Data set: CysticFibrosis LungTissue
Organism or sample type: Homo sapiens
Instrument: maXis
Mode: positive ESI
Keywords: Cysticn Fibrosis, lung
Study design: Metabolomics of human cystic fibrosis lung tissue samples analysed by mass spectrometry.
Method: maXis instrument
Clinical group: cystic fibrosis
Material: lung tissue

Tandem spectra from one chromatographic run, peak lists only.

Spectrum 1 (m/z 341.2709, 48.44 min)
168.100 | 5; 192.140 | 4; 341.267 | 100

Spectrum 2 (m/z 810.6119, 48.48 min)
98.977 | 8; 125.003 | 7; 135.107 | 7; 136.108 | 5; 146.981 | 23; 150.128 | 61; 151.130 | 18; 184.073 | 100; 185.077 | 9; 262.043 | 7; 560.769 | 5; 601.490 | 6; 601.544 | 5; 602.535 | 5; 605.552 | 8; 607.576 | 5; 627.541 | 8; 628.505 | 5; 749.517 | 5; 751.517 | 6; 753.559 | 5; 808.596 | 11

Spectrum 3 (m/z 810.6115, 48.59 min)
146.984 | 16; 150.128 | 100; 151.131 | 18; 184.073 | 74; 185.072 | 11; 263.166 | 8; 383.924 | 8; 563.764 | 7; 605.518 | 8; 606.539 | 9; 621.464 | 10; 623.398 | 11; 624.515 | 10; 627.550 | 11; 751.501 | 9; 752.545 | 9; 756.538 | 9; 806.586 | 11; 807.546 | 8; 807.582 | 14; 807.635 | 10; 808.587 | 31

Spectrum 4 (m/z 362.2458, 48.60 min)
158.975 | 6; 222.911 | 6; 226.948 | 6; 282.871 | 6; 300.886 | 16; 344.230 | 6; 360.337 | 5; 362.242 | 100

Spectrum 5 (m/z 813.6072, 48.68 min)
98.999 | 9; 135.106 | 6; 146.983 | 24; 150.126 | 100; 151.126 | 13; 171.124 | 8; 184.073 | 45; 185.074 | 5; 330.342 | 8; 529.351 | 8; 605.543 | 10; 627.539 | 14; 628.559 | 6; 633.642 | 9; 757.523 | 10; 758.507 | 8; 769.574 | 6; 807.536 | 6; 809.614 | 11; 810.605 | 50; 811.039 | 8; 811.591 | 14

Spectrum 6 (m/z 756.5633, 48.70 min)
146.982 | 83; 151.146 | 7; 184.071 | 25; 239.238 | 11; 339.286 | 13; 441.246 | 6; 549.492 | 9; 550.498 | 8; 551.503 | 19; 552.490 | 17; 571.453 | 12; 572.485 | 8; 573.491 | 27; 574.472 | 10; 612.539 | 5; 695.447 | 6; 697.483 | 10; 752.583 | 8; 753.518 | 6; 753.552 | 6; 754.533 | 32; 756.554 | 100

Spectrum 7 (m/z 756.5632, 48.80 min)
146.983 | 100; 147.994 | 3; 184.073 | 17; 186.133 | 3; 239.237 | 7; 391.309 | 4; 441.229 | 5; 478.327 | 4; 549.487 | 5; 551.505 | 35; 552.498 | 9; 571.471 | 10; 573.479 | 19; 574.492 | 8; 575.495 | 3; 670.927 | 4; 695.456 | 5; 697.480 | 13; 698.471 | 8; 733.901 | 3; 753.539 | 3; 754.526 | 18

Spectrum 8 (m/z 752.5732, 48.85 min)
86.089 | 20; 93.084 | 20; 146.983 | 100; 184.077 | 50; 239.243 | 34; 280.038 | 22; 364.251 | 32; 389.296 | 23; 390.306 | 21; 500.325 | 21; 549.480 | 27; 550.475 | 33; 551.502 | 52; 552.511 | 38; 571.449 | 25; 571.490 | 26; 572.483 | 23; 573.482 | 74; 612.519 | 22; 697.471 | 37; 716.434 | 21; 750.621 | 27

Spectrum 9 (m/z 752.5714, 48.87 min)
109.104 | 10; 146.980 | 100; 184.075 | 22; 239.236 | 32; 358.309 | 11; 389.304 | 34; 390.312 | 10; 392.296 | 12; 512.286 | 13; 549.485 | 42; 551.502 | 57; 551.585 | 11; 552.494 | 16; 571.469 | 10; 573.475 | 33; 574.487 | 10; 611.537 | 14; 685.427 | 19; 686.440 | 10; 695.458 | 14; 696.463 | 13; 697.477 | 10

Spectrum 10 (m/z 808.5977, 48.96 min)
131.041 | 6; 131.057 | 6; 135.101 | 9; 146.984 | 27; 148.981 | 6; 150.128 | 98; 151.131 | 8; 167.991 | 6; 184.072 | 100; 185.079 | 17; 195.108 | 9; 265.244 | 9; 333.415 | 6; 337.216 | 6; 604.732 | 6; 605.545 | 17; 623.476 | 8; 627.523 | 19; 628.529 | 10; 629.516 | 6; 751.512 | 10; 806.556 | 22

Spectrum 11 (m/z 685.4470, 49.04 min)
207.129 | 5; 577.496 | 3; 637.202 | 4; 681.469 | 6; 683.228 | 5; 683.246 | 7; 685.439 | 100

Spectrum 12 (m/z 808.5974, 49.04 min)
123.925 | 7; 135.098 | 9; 146.983 | 18; 150.128 | 100; 151.132 | 10; 184.075 | 60; 185.071 | 6; 319.229 | 7; 447.275 | 6; 506.378 | 7; 605.544 | 13; 606.538 | 5; 623.527 | 9; 627.505 | 11; 627.561 | 7; 628.558 | 6; 751.512 | 6; 751.552 | 6; 752.514 | 6; 805.541 | 7; 806.567 | 13; 808.591 | 21

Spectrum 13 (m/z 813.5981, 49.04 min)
111.140 | 6; 134.099 | 4; 135.104 | 5; 146.984 | 11; 150.127 | 100; 151.133 | 22; 184.076 | 19; 185.078 | 7; 605.561 | 8; 606.524 | 7; 606.569 | 6; 606.657 | 6; 629.521 | 4; 671.052 | 5; 751.589 | 7; 757.500 | 4; 757.538 | 7; 758.493 | 7; 809.590 | 9; 810.604 | 12; 811.609 | 20; 811.690 | 8

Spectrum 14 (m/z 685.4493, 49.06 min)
215.145 | 53; 265.251 | 48; 292.935 | 47; 411.352 | 41; 431.303 | 56; 482.800 | 50; 522.786 | 38; 637.198 | 36; 638.212 | 47; 655.191 | 47; 681.251 | 50; 683.211 | 76; 683.257 | 100; 683.472 | 65

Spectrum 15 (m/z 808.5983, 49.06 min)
97.083 | 8; 125.005 | 7; 146.982 | 14; 150.011 | 7; 150.127 | 100; 151.128 | 20; 184.072 | 73; 185.079 | 16; 191.188 | 7; 317.205 | 8; 562.377 | 10; 605.518 | 6; 605.560 | 7; 606.541 | 6; 627.537 | 8; 627.573 | 21; 628.526 | 17; 751.492 | 8; 766.439 | 6; 804.566 | 11; 805.587 | 6; 806.565 | 18

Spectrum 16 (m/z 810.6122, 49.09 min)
96.017 | 6; 125.007 | 5; 135.108 | 5; 146.981 | 12; 150.127 | 100; 151.132 | 13; 184.075 | 54; 185.078 | 8; 186.075 | 8; 247.235 | 6; 382.904 | 5; 627.528 | 5; 628.511 | 4; 631.517 | 6; 633.504 | 5; 633.562 | 5; 751.531 | 6; 752.547 | 7; 757.540 | 4; 796.519 | 6; 807.585 | 6; 808.593 | 39

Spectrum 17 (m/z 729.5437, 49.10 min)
84.977 | 8; 123.115 | 6; 146.985 | 19; 184.075 | 100; 185.080 | 12; 363.285 | 5; 364.263 | 5; 447.245 | 7; 475.340 | 5; 478.338 | 8; 496.333 | 6; 523.488 | 9; 524.481 | 9; 545.433 | 5; 685.431 | 56; 686.429 | 27; 687.457 | 14; 688.519 | 7; 725.552 | 5; 726.523 | 6

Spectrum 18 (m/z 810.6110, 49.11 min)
103.929 | 5; 135.107 | 4; 146.985 | 7; 150.127 | 100; 151.130 | 15; 184.074 | 46; 185.074 | 5; 605.554 | 8; 606.552 | 6; 627.520 | 6; 628.554 | 3; 631.514 | 3; 718.122 | 6; 751.510 | 5; 756.539 | 5; 780.572 | 3; 806.569 | 5; 806.662 | 5; 807.541 | 5; 808.582 | 24

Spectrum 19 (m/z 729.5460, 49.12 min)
125.001 | 6; 146.981 | 6; 184.074 | 100; 185.069 | 5; 361.263 | 9; 362.286 | 6; 496.326 | 5; 523.465 | 9; 545.438 | 8; 664.450 | 8; 685.431 | 18; 685.568 | 5; 686.439 | 24; 687.448 | 11; 693.968 | 6; 708.554 | 8; 725.532 | 7; 726.531 | 12; 727.463 | 5; 727.555 | 5

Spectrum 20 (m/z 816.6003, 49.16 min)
146.980 | 11; 150.128 | 100; 151.133 | 26; 153.145 | 10; 164.006 | 12; 184.071 | 16; 562.283 | 7; 562.335 | 5; 574.490 | 8; 633.500 | 6; 671.539 | 7; 675.546 | 6; 746.498 | 5; 751.526 | 7; 756.518 | 8; 757.506 | 7; 758.521 | 8; 810.616 | 7; 812.621 | 9; 813.613 | 22; 814.594 | 11; 814.667 | 8

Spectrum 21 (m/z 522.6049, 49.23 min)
242.308 | 8; 270.310 | 8; 322.872 | 7; 347.979 | 8; 459.829 | 5; 522.599 | 100

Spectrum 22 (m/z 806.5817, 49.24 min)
124.996 | 5; 134.098 | 5; 146.977 | 13; 150.122 | 22; 164.002 | 6; 184.073 | 100; 185.066 | 9; 265.247 | 9; 467.269 | 5; 605.521 | 5; 621.479 | 7; 623.503 | 4; 627.530 | 7; 752.507 | 4; 756.537 | 5; 769.322 | 7; 804.566 | 5

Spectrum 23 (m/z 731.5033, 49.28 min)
125.000 | 4; 146.990 | 8; 184.075 | 100; 185.078 | 7; 546.439 | 4; 669.424 | 4; 669.463 | 3; 686.448 | 4; 728.521 | 6; 729.522 | 9

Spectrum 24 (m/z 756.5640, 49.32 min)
146.982 | 100; 147.982 | 5; 184.074 | 18; 239.236 | 7; 390.294 | 5; 442.243 | 5; 478.321 | 5; 501.320 | 5; 549.502 | 5; 550.487 | 5; 551.503 | 36; 552.503 | 11; 553.520 | 5; 571.477 | 9; 573.483 | 28; 574.484 | 12; 575.481 | 5; 686.437 | 4; 697.478 | 11; 753.547 | 5; 754.523 | 10; 754.541 | 11

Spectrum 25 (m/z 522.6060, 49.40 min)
268.205 | 20; 268.302 | 14; 270.315 | 100; 271.306 | 24; 271.326 | 39; 496.836 | 21; 518.990 | 18

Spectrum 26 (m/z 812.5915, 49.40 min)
134.100 | 4; 135.101 | 5; 146.980 | 10; 150.128 | 100; 151.130 | 6; 184.074 | 25; 185.071 | 4; 605.541 | 4; 627.534 | 7; 633.519 | 5; 746.488 | 5; 756.522 | 3; 808.568 | 4; 809.587 | 7; 810.601 | 15; 811.035 | 8; 812.591 | 4

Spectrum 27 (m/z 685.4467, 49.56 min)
109.122 | 2; 150.123 | 2; 279.190 | 2; 409.338 | 3; 637.195 | 3; 638.712 | 1; 653.055 | 2; 655.197 | 2; 669.635 | 2; 682.765 | 2; 683.241 | 3; 685.437 | 100

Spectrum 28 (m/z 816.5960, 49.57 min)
120.967 | 5; 135.107 | 13; 137.862 | 7; 146.982 | 14; 150.126 | 100; 151.130 | 31; 184.074 | 8; 306.192 | 6; 319.217 | 8; 633.510 | 8; 633.564 | 5; 647.486 | 4; 756.564 | 8; 757.516 | 9; 758.522 | 9; 804.527 | 4; 813.072 | 7; 813.521 | 6; 813.659 | 12; 814.601 | 15; 814.719 | 8; 816.586 | 21

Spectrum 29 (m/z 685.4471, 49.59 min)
411.344 | 31; 431.311 | 26; 553.002 | 26; 558.772 | 28; 642.409 | 40; 682.413 | 32; 682.777 | 32; 683.244 | 100; 683.742 | 28

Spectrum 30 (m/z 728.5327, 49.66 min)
146.983 | 78; 161.129 | 10; 161.157 | 9; 184.073 | 100; 361.276 | 20; 362.278 | 18; 363.284 | 10; 364.266 | 12; 413.224 | 12; 442.251 | 15; 450.285 | 10; 523.476 | 27; 545.444 | 23; 546.457 | 9; 583.523 | 13; 618.751 | 11; 685.440 | 100; 686.443 | 88; 687.455 | 26; 724.521 | 14; 725.523 | 17; 726.527 | 14

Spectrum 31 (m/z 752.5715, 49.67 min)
109.103 | 15; 123.114 | 21; 135.112 | 12; 146.982 | 100; 239.228 | 12; 364.258 | 10; 389.299 | 13; 441.225 | 29; 549.483 | 11; 551.496 | 44; 552.498 | 17; 571.475 | 14; 573.478 | 46; 574.469 | 20; 611.560 | 13; 697.473 | 25; 698.489 | 12; 748.498 | 11; 748.543 | 12; 749.557 | 10; 750.505 | 10; 750.603 | 9

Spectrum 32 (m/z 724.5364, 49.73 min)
120.961 | 8; 133.103 | 11; 146.983 | 25; 164.017 | 12; 203.173 | 16; 266.285 | 13; 267.292 | 9; 279.268 | 23; 361.276 | 36; 362.281 | 12; 364.262 | 18; 523.466 | 18; 523.571 | 9; 545.432 | 12; 561.527 | 11; 583.511 | 21; 669.418 | 18; 678.467 | 8; 685.431 | 100; 686.443 | 47; 687.431 | 22; 724.532 | 57

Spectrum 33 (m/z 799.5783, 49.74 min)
121.092 | 11; 136.113 | 100; 137.113 | 18; 146.979 | 9; 184.073 | 14; 185.086 | 6; 604.530 | 5; 630.593 | 7; 669.452 | 6; 671.465 | 8; 728.539 | 8; 796.527 | 13; 796.632 | 7; 797.502 | 10; 797.623 | 11; 799.569 | 16

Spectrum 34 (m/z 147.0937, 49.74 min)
91.048 | 5; 103.956 | 29; 105.072 | 6; 105.952 | 6; 106.068 | 5; 106.907 | 8; 116.012 | 6; 118.072 | 12; 120.077 | 16; 121.967 | 20; 123.964 | 28; 126.915 | 7; 131.094 | 7; 131.962 | 24; 132.077 | 10; 132.967 | 6; 133.961 | 17; 134.095 | 68; 134.965 | 10; 135.105 | 100; 144.986 | 12; 147.093 | 9

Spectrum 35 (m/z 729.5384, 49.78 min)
146.982 | 25; 184.074 | 100; 196.177 | 6; 211.206 | 6; 364.271 | 8; 414.198 | 7; 473.325 | 6; 523.465 | 10; 524.444 | 6; 545.456 | 8; 549.484 | 10; 663.434 | 8; 685.428 | 83; 686.435 | 31; 687.445 | 16; 688.434 | 8; 725.516 | 6; 726.546 | 9; 727.483 | 12; 727.582 | 11; 727.700 | 7; 729.535 | 31

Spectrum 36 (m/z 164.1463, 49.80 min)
62.029 | 2; 91.054 | 2; 106.906 | 2; 107.087 | 4; 118.064 | 2; 120.080 | 6; 121.088 | 8; 122.094 | 2; 133.088 | 2; 134.051 | 3; 134.098 | 62; 135.104 | 43; 136.110 | 6; 147.928 | 2; 148.111 | 19; 149.120 | 46; 150.121 | 6; 151.120 | 3; 162.107 | 4; 164.144 | 100

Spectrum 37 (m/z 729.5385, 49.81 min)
95.090 | 6; 119.090 | 7; 124.995 | 6; 146.984 | 36; 184.073 | 100; 185.075 | 7; 212.208 | 6; 239.242 | 8; 363.271 | 6; 495.264 | 12; 523.469 | 8; 524.480 | 13; 525.488 | 9; 545.456 | 10; 663.455 | 12; 670.449 | 7; 685.435 | 54; 686.445 | 41; 687.451 | 15; 706.553 | 6; 725.549 | 6; 729.529 | 27

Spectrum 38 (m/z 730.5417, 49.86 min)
124.997 | 5; 146.984 | 5; 166.066 | 4; 184.074 | 100; 185.078 | 4; 239.248 | 3; 378.357 | 5; 523.479 | 5; 545.462 | 5; 546.444 | 4; 685.431 | 16; 686.429 | 14; 687.426 | 14; 688.433 | 6; 726.542 | 3; 727.538 | 4; 728.522 | 27; 730.536 | 4

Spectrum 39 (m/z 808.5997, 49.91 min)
78.959 | 3; 120.110 | 3; 135.106 | 6; 146.981 | 16; 150.128 | 100; 151.130 | 9; 184.074 | 32; 605.477 | 3; 605.540 | 5; 623.505 | 4; 627.547 | 3; 628.521 | 7; 751.515 | 4; 757.536 | 3; 806.526 | 3; 806.571 | 5

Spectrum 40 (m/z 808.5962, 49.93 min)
146.981 | 5; 150.128 | 100; 151.131 | 13; 184.074 | 25; 605.547 | 3; 751.522 | 3; 752.512 | 3; 806.565 | 3; 808.588 | 10

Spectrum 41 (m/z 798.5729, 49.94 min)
121.088 | 7; 134.086 | 8; 136.113 | 100; 137.113 | 19; 146.985 | 18; 184.077 | 21; 405.760 | 7; 515.392 | 6; 573.462 | 6; 593.608 | 8; 654.560 | 13; 669.443 | 6; 729.541 | 7; 737.550 | 6; 757.606 | 10; 787.070 | 8; 794.548 | 6; 794.610 | 7; 795.515 | 6; 795.589 | 17; 796.016 | 7; 796.520 | 16

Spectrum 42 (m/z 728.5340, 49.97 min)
146.108 | 8; 146.982 | 30; 153.939 | 6; 184.072 | 19; 361.279 | 23; 361.316 | 9; 363.265 | 8; 365.254 | 11; 450.316 | 8; 523.457 | 10; 545.457 | 12; 663.488 | 7; 669.446 | 6; 685.439 | 100; 686.441 | 63; 687.442 | 13; 688.436 | 10; 724.504 | 8; 724.544 | 10; 725.530 | 11; 726.537 | 7; 728.529 | 61

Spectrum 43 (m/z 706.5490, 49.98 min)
184.073 | 100; 185.079 | 5; 339.287 | 6; 340.291 | 7; 364.252 | 9; 504.814 | 8; 641.497 | 5; 704.585 | 8

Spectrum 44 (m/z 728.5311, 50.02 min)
125.009 | 6; 146.982 | 34; 161.091 | 6; 184.073 | 23; 219.206 | 5; 361.275 | 11; 363.294 | 7; 364.257 | 11; 440.213 | 6; 454.772 | 5; 523.467 | 11; 545.439 | 11; 583.516 | 6; 585.502 | 6; 669.439 | 5; 685.434 | 100; 685.724 | 6; 686.437 | 80; 687.450 | 19; 724.505 | 9; 725.534 | 7; 726.535 | 8

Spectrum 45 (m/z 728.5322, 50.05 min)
146.979 | 34; 184.074 | 40; 279.269 | 8; 361.265 | 10; 361.292 | 13; 362.276 | 8; 364.266 | 10; 523.461 | 9; 524.477 | 11; 545.458 | 15; 583.510 | 8; 584.479 | 8; 663.448 | 8; 685.430 | 100; 686.435 | 76; 687.442 | 17; 688.413 | 9; 688.443 | 8; 724.485 | 8; 724.523 | 12; 725.519 | 13; 726.519 | 14

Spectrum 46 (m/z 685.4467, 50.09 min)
95.084 | 28; 383.317 | 29; 409.318 | 38; 549.490 | 34; 599.508 | 22; 655.243 | 23; 682.497 | 25; 683.234 | 100; 683.452 | 63

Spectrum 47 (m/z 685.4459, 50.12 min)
110.109 | 40; 150.127 | 33; 247.250 | 50; 275.033 | 50; 364.098 | 54; 383.303 | 52; 409.326 | 64; 431.337 | 68; 433.306 | 38; 577.486 | 38; 577.540 | 43; 585.255 | 38; 611.219 | 34; 617.551 | 34; 626.295 | 33; 637.204 | 39; 638.213 | 37; 655.223 | 44; 681.584 | 38; 683.222 | 54; 683.250 | 100; 683.569 | 38

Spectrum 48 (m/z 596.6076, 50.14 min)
283.264 | 42; 284.263 | 5; 310.314 | 6; 311.298 | 29; 312.326 | 24; 313.328 | 16; 331.353 | 11; 340.356 | 31; 341.357 | 12; 358.370 | 8; 593.295 | 7; 593.368 | 9; 596.600 | 100

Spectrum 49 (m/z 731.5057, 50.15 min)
104.107 | 5; 125.002 | 9; 146.981 | 17; 184.074 | 100; 185.073 | 12; 378.328 | 19; 379.336 | 4; 523.475 | 4; 546.468 | 4; 664.483 | 3; 665.547 | 3; 669.449 | 4; 685.434 | 4; 686.442 | 10; 687.455 | 8; 688.453 | 4; 727.452 | 3; 728.527 | 19; 729.387 | 5; 729.522 | 21; 729.648 | 3; 729.985 | 5

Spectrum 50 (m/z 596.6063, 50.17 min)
283.267 | 47; 284.271 | 9; 311.298 | 31; 312.322 | 33; 313.323 | 12; 330.340 | 4; 340.357 | 29; 341.361 | 9; 359.377 | 7; 596.599 | 100

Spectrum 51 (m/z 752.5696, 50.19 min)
137.163 | 10; 146.983 | 100; 164.982 | 11; 239.231 | 10; 304.209 | 12; 361.264 | 13; 389.298 | 18; 415.208 | 17; 419.255 | 14; 500.304 | 14; 549.470 | 16; 551.508 | 35; 552.483 | 14; 552.502 | 12; 571.454 | 15; 572.483 | 12; 573.485 | 44; 609.540 | 10; 685.412 | 16; 685.450 | 21; 697.470 | 10; 749.539 | 11

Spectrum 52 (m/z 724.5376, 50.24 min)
109.100 | 5; 146.983 | 16; 203.181 | 5; 265.254 | 5; 361.273 | 13; 362.271 | 4; 363.268 | 6; 364.260 | 12; 365.262 | 5; 484.294 | 4; 524.467 | 4; 583.520 | 7; 584.521 | 6; 663.473 | 4; 685.439 | 100; 686.432 | 59; 687.435 | 10; 721.501 | 8; 722.512 | 4; 722.553 | 5; 722.684 | 4; 724.533 | 19

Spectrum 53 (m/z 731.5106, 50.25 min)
124.998 | 5; 136.096 | 3; 141.091 | 3; 146.983 | 7; 184.072 | 100; 185.077 | 8; 378.338 | 12; 496.273 | 4; 523.464 | 5; 525.474 | 3; 545.469 | 4; 549.504 | 3; 551.305 | 3; 552.326 | 4; 664.430 | 3; 686.448 | 9; 687.443 | 18; 688.453 | 4; 727.521 | 3; 728.510 | 16; 729.529 | 20; 729.943 | 4

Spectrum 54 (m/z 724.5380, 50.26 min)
105.065 | 3; 107.083 | 4; 109.102 | 8; 123.117 | 4; 146.983 | 17; 203.184 | 7; 266.289 | 6; 361.266 | 12; 364.257 | 9; 365.266 | 5; 441.235 | 4; 484.286 | 4; 496.265 | 4; 523.473 | 6; 545.462 | 4; 583.512 | 7; 584.512 | 4; 685.435 | 100; 685.599 | 6; 686.440 | 36; 687.434 | 8; 724.528 | 17

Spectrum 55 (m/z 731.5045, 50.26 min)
125.001 | 5; 146.981 | 4; 184.073 | 100; 185.076 | 6; 495.259 | 3; 545.459 | 3; 551.324 | 4; 551.508 | 3; 669.438 | 4; 686.431 | 6; 687.440 | 8; 728.505 | 7; 728.533 | 13; 729.505 | 8; 731.515 | 6

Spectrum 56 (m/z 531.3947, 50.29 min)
172.121 | 4; 193.056 | 4; 529.328 | 3; 529.413 | 3; 531.387 | 100

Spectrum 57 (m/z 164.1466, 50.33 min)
58.032 | 3; 78.113 | 2; 95.071 | 2; 104.042 | 3; 106.067 | 3; 106.904 | 4; 107.081 | 3; 108.080 | 4; 120.080 | 11; 121.086 | 8; 132.078 | 3; 134.097 | 49; 135.104 | 45; 136.106 | 10; 136.135 | 2; 147.086 | 3; 147.927 | 3; 148.112 | 13; 149.121 | 59; 150.125 | 7; 162.115 | 6; 164.145 | 100

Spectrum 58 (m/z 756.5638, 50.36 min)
55.072 | 7; 146.982 | 100; 184.070 | 15; 239.236 | 12; 287.179 | 7; 337.290 | 7; 339.280 | 8; 349.197 | 7; 441.244 | 18; 478.321 | 7; 551.509 | 34; 552.509 | 27; 553.510 | 7; 571.465 | 6; 571.523 | 8; 573.489 | 30; 574.481 | 25; 697.469 | 19; 698.449 | 9; 698.487 | 12; 753.000 | 6; 754.545 | 21

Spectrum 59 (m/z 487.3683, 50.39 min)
349.211 | 100; 418.194 | 54; 485.102 | 43; 485.190 | 60

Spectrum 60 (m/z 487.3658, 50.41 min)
150.132 | 4; 349.216 | 13; 350.211 | 7; 439.999 | 5; 485.089 | 5; 485.270 | 3; 487.361 | 100

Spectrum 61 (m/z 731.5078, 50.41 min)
57.018 | 3; 125.000 | 4; 146.985 | 4; 184.074 | 100; 185.075 | 6; 378.325 | 18; 413.196 | 3; 524.490 | 3; 547.426 | 3; 551.324 | 6; 686.445 | 11; 687.443 | 12; 688.433 | 4; 728.532 | 9; 729.524 | 9; 729.961 | 3

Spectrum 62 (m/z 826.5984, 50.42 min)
146.981 | 20; 161.107 | 7; 164.143 | 100; 165.146 | 15; 184.069 | 5; 349.212 | 5; 551.524 | 5; 575.510 | 5; 647.495 | 12; 649.532 | 7; 697.459 | 6; 698.469 | 7; 756.552 | 9; 757.537 | 6; 771.472 | 7; 823.496 | 5; 823.630 | 8; 824.054 | 5; 824.529 | 11; 824.645 | 8; 826.597 | 8

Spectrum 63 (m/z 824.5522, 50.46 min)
116.060 | 6; 146.980 | 9; 149.120 | 10; 161.109 | 27; 162.108 | 9; 163.951 | 6; 164.145 | 100; 164.180 | 6; 165.151 | 18; 184.074 | 11; 492.553 | 6; 551.513 | 6; 573.472 | 10; 697.487 | 12; 754.506 | 6; 754.556 | 6; 756.541 | 11; 757.553 | 12; 763.603 | 5; 821.602 | 7; 822.639 | 5; 824.550 | 15
